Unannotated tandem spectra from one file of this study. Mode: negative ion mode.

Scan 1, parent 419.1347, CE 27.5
59.013;100%
151.039;3%

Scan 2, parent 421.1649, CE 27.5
57.033;6%
58.029;2%
59.013;15%
70.029;9%
71.012;6%
71.049;13%
78.918;3%
83.013;2%
85.028;10%
87.055;7%
89.023;4%
93.033;5%
99.044;6%
101.023;5%
115.051;2%
129.018;8%
130.032;8%
134.036;7%
135.044;8%
137.023;3%
146.081;78%
147.085;3%
155.034;3%
173.045;3%
179.034;5%
193.050;6%
205.034;3%
217.119;16%
221.045;3%
259.118;2%
277.123;100%
278.125;7%
283.110;2%
327.099;2%
377.182;12%
421.167;3%

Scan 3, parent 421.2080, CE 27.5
59.013;100%
71.013;2%
109.028;5%
319.176;3%
361.185;2%

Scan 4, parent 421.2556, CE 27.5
61.987;100%

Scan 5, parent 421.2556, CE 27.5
61.987;100%

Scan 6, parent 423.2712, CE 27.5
61.987;100%

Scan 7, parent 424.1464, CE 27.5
59.012;4%
61.987;100%
155.107;8%
199.097;17%

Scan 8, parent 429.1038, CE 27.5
55.017;4%
57.033;16%
59.013;5%
71.013;8%
73.028;3%
83.013;7%
84.020;3%
85.028;100%
101.023;4%
111.008;25%
129.018;42%
149.023;8%
161.044;3%
164.047;5%
205.035;25%
223.043;14%
223.062;6%

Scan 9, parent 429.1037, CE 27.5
55.018;3%
57.033;16%
59.013;40%
69.033;2%
71.013;17%
72.992;3%
73.028;6%
83.013;9%
84.020;2%
85.028;77%
87.008;4%
89.023;3%
93.033;6%
101.023;11%
111.008;33%
113.023;4%
129.018;33%
137.024;2%
147.029;3%
149.024;6%
151.075;3%
161.045;3%
163.113;3%
164.047;6%
173.045;26%
187.025;3%
191.055;5%
205.035;37%
223.045;100%
224.049;6%

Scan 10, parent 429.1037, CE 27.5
55.018;5%
57.033;15%
59.013;3%
71.013;6%
73.028;2%
83.013;8%
84.020;2%
85.028;100%
101.023;5%
111.008;27%
129.018;44%
149.023;9%
161.045;3%
164.047;5%
205.035;26%
223.044;19%
223.062;4%

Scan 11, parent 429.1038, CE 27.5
55.018;5%
57.033;17%
59.013;12%
71.013;12%
72.992;3%
83.013;8%
84.020;2%
85.028;85%
86.031;2%
87.008;2%
101.023;7%
111.008;32%
129.018;31%
147.029;3%
149.023;11%
151.039;2%
161.045;2%
164.047;5%
187.023;2%
191.055;3%
205.035;33%
223.045;100%
224.049;3%

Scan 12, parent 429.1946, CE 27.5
99.925;5%
100.932;2%
115.920;100%
116.920;5%
116.928;6%
172.954;5%
429.195;4%

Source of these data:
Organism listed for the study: Dioscorea bulbifera
MS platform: Q Exactive
Project: Reference metabolome of Dioscorea bulbifera, several tissues, redundant spectra removed
